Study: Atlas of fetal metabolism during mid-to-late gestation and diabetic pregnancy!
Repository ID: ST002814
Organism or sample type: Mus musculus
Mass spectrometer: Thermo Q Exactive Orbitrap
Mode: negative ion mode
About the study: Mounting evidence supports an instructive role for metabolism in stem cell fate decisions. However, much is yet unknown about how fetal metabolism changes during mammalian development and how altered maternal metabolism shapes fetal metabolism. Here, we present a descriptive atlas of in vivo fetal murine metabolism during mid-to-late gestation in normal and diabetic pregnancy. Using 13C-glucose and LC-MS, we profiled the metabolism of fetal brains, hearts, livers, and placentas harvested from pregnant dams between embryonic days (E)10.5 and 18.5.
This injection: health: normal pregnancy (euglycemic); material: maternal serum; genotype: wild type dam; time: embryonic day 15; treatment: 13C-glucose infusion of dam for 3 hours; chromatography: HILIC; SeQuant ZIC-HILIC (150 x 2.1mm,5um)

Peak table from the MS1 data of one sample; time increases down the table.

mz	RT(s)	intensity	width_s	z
256.8627	1141	1.8e4	58	-
276.8965	1141	1.8e4	32	-
296.8550	1141	1.7e4	54	-
498.7958	1141	1.3e4	125	-
266.0096	1144	3.7e4	72	-
182.9980	1144	2.5e4	50	-
316.8909	1144	2.4e4	255	-
442.8281	1144	2.0e4	171	-
306.0020	1144	1.5e4	108	-
192.9144	1144	1.5e4	58	-
349.9914	1144	1.3e4	54	-
210.9248	1148	6.9e4	65	-
458.8016	1148	2.4e4	61	-
408.8062	1148	2.1e4	54	-
358.8453	1148	2.0e4	86	-
386.8249	1148	1.8e4	43	-
393.9550	1148	1.7e4	118	-
134.9239	1148	1.3e4	62	-
508.7619	1148	1.3e4	33	-
270.8921	1151	9.3e4	61	-
174.9164	1151	2.7e4	79	-
492.7884	1151	2.4e4	47	-
280.8813	1151	2.0e4	105	-
370.8506	1155	5.8e4	111	-
392.8328	1155	4.2e4	75	-
222.0196	1155	1.5e4	79	-
116.9269	1159	7.1e4	313	-
292.8740	1159	2.4e4	79	-
276.8988	1159	2.0e4	18	-
287.9915	1159	1.7e4	108	-
552.7544	1159	1.6e4	54	-
452.7977	1159	1.5e4	58	-
172.9275	1159	1.2e4	75	-
330.8583	1162	4.8e4	75	-
352.8400	1162	2.9e4	68	-
476.8150	1162	2.6e4	118	-
327.9837	1162	2.4e4	87	-
430.8167	1162	2.3e4	153	-
310.8842	1162	2.2e4	54	-
514.7988	1166	1.5e4	237	-
118.0074	1166	1.4e4	262	-
270.9041	1166	1.2e4	64	-
536.7805	1169	2.5e4	86	-
394.8314	1169	1.2e4	75	-
183.0274	1173	8.9e4	29	-
182.8953	1173	7.1e4	32	-
146.9644	1177	2.1e4	93	-
182.9868	1180	7.3e4	25	-
95.0036	1187	1.9e4	97	-
325.1829	1191	1.3e4	232	-
338.9000	1191	1.2e4	211	-
376.8589	1195	7.5e4	217	-
118.9499	1195	3.0e4	228	-
120.0109	1195	1.5e4	298	-
182.9366	1198	9.9e4	68	-
184.9330	1198	3.2e4	39	-
184.9518	1198	2.5e4	104	-
342.8712	1198	2.2e4	250	-
183.0260	1202	6.4e4	14	-
224.9145	1202	3.3e4	221	-
182.9958	1202	3.2e4	106	-
520.8066	1202	2.8e4	220	-
320.8891	1202	2.6e4	208	-
264.9072	1202	1.5e4	232	-
318.8563	1202	1.2e4	145	-
103.9973	1205	2.1e4	308	-
234.9249	1205	1.3e4	187	-
386.8453	1209	1.6e4	221	-
436.8652	1209	1.5e4	241	-
118.9405	1212	1.2e4	190	-
154.9457	1216	4.4e4	100	-
198.9481	1216	3.3e4	208	-
426.8536	1216	1.5e4	214	-
552.7990	1216	1.3e4	183	-
336.8665	1220	7.7e4	231	-
182.9301	1220	6.8e4	127	-
436.8242	1220	3.1e4	241	-
78.9574	1220	2.3e4	320	-
460.8408	1223	2.3e4	218	-
184.9858	1230	3.3e4	71	-
184.9350	1230	2.4e4	39	-
184.9519	1230	2.4e4	96	-
182.9433	1230	2.0e4	89	-
337.8657	1230	1.5e4	164	-
182.9262	1230	1.5e4	60	-
178.9740	1234	3.8e4	251	-
182.9396	1234	2.4e4	64	-
375.8547	1237	1.2e4	74	-
196.9273	1237	1.2e4	213	-
234.9436	1240	5.0e4	230	-
525.9708	1240	1.6e4	219	-
234.9560	1240	1.4e4	198	-
200.9559	1244	8.9e4	305	-
294.9103	1244	7.0e4	218	-
158.9424	1244	4.1e4	221	-
184.9319	1244	3.5e4	117	-
438.8590	1244	1.8e4	213	-
300.9156	1248	2.3e4	251	-
377.8583	1248	1.3e4	224	-
154.9456	1251	3.8e4	24	-
492.8334	1251	1.9e4	183	-
174.9659	1251	1.7e4	222	-
355.8765	1255	2.4e4	210	-
182.9912	1258	8.3e4	21	-
276.9002	1258	4.1e4	204	-
430.8714	1258	2.1e4	209	-
566.8378	1258	1.6e4	195	-
272.9286	1258	1.5e4	200	-
254.9180	1262	3.2e5	218	-
154.9582	1262	1.1e5	215	-
136.9605	1262	1.7e4	197	-
314.8846	1265	2.1e5	227	-
182.9872	1265	9.4e4	39	-
352.8944	1265	2.2e4	190	-
274.9175	1265	1.3e4	190	-
182.8965	1269	9.7e4	46	-
254.9297	1269	3.6e4	197	-
184.8930	1269	3.3e4	92	-
194.9630	1269	3.0e4	201	-
256.9012	1269	2.3e4	259	-
94.9812	1269	2.0e4	53	-
194.9509	1272	2.0e5	215	-
255.9175	1276	3.6e4	208	-
184.9858	1276	3.3e4	29	-
173.9685	1276	2.3e4	219	-
96.9585	1276	1.8e4	276	-
120.9707	1280	2.2e5	365	-
182.9885	1280	9.3e4	36	-
354.9020	1280	2.1e4	223	-
372.9131	1280	1.9e4	220	-
333.8946	1280	1.6e4	220	-
414.8815	1280	1.5e4	197	-
195.9503	1280	1.2e4	222	-
183.0273	1283	1.0e5	60	-
182.8993	1283	5.4e4	46	-
185.0255	1283	3.2e4	50	-
416.8306	1287	2.0e4	172	-
198.9163	1287	1.4e4	203	-
182.9868	1294	7.5e4	42	-
252.9434	1294	3.4e4	197	-
94.9670	1294	1.5e4	145	-
182.9456	1297	3.2e4	31	-
370.8922	1297	2.6e4	190	-
354.8770	1301	1.4e5	224	-
182.8966	1301	8.4e4	45	-
526.8457	1301	2.0e4	165	-
251.9461	1304	5.0e4	228	-
288.0692	1304	2.0e4	207	-
630.7761	1304	1.7e4	186	-
294.9225	1304	1.5e4	194	-
492.8582	1308	2.3e4	179	-
316.8815	1308	2.1e4	217	-
366.8496	1308	1.3e4	144	-
292.9152	1311	3.9e4	190	-
276.9247	1311	3.8e4	197	-
232.9358	1311	2.4e4	224	-
260.9223	1311	2.4e4	208	-
378.8565	1311	1.6e4	196	-
332.8949	1315	9.4e4	220	-
330.9205	1315	3.4e4	220	-
176.9403	1315	3.1e4	204	-
182.9979	1318	2.0e4	81	-
176.9344	1322	5.7e4	193	-
328.9236	1325	3.4e5	226	-
232.9483	1325	4.2e4	190	-
243.9794	1325	4.0e4	325	-
312.9024	1325	1.5e4	197	-
356.8740	1329	1.3e4	207	-
114.9500	1332	4.5e4	203	-
94.9821	1332	1.3e4	72	-
329.9231	1336	5.5e4	220	-
182.8997	1336	3.8e4	34	-
315.8839	1336	3.5e4	220	-
106.0394	1336	2.9e4	65	-
256.9148	1336	2.3e4	210	-
136.0500	1336	1.9e4	61	-
448.8689	1336	1.5e4	140	-
154.9706	1339	7.0e4	197	-
447.9942	1339	1.9e4	230	-
125.0340	1339	1.7e4	146	-
135.0647	1339	1.2e4	394	-
182.8972	1349	9.3e4	34	-
182.9305	1353	6.2e4	51	-
124.0388	1353	3.4e4	373	-
182.9871	1356	8.3e4	38	-
290.0282	1356	6.5e4	226	-
272.0177	1356	4.1e4	237	-
109.0391	1356	3.1e4	73	-
182.9417	1356	2.3e4	60	-
316.0435	1356	2.1e4	131	-
112.9343	1356	2.1e4	121	-
83.0235	1356	2.0e4	45	-
121.0391	1356	1.6e4	220	-
245.9764	1356	1.4e4	293	-
182.9812	1359	2.9e4	27	-
498.8242	1359	2.6e4	230	-
547.9527	1359	1.5e4	213	-
416.8416	1359	1.4e4	37	-
300.9023	1359	1.4e4	54	-
312.0100	1363	7.3e4	64	-
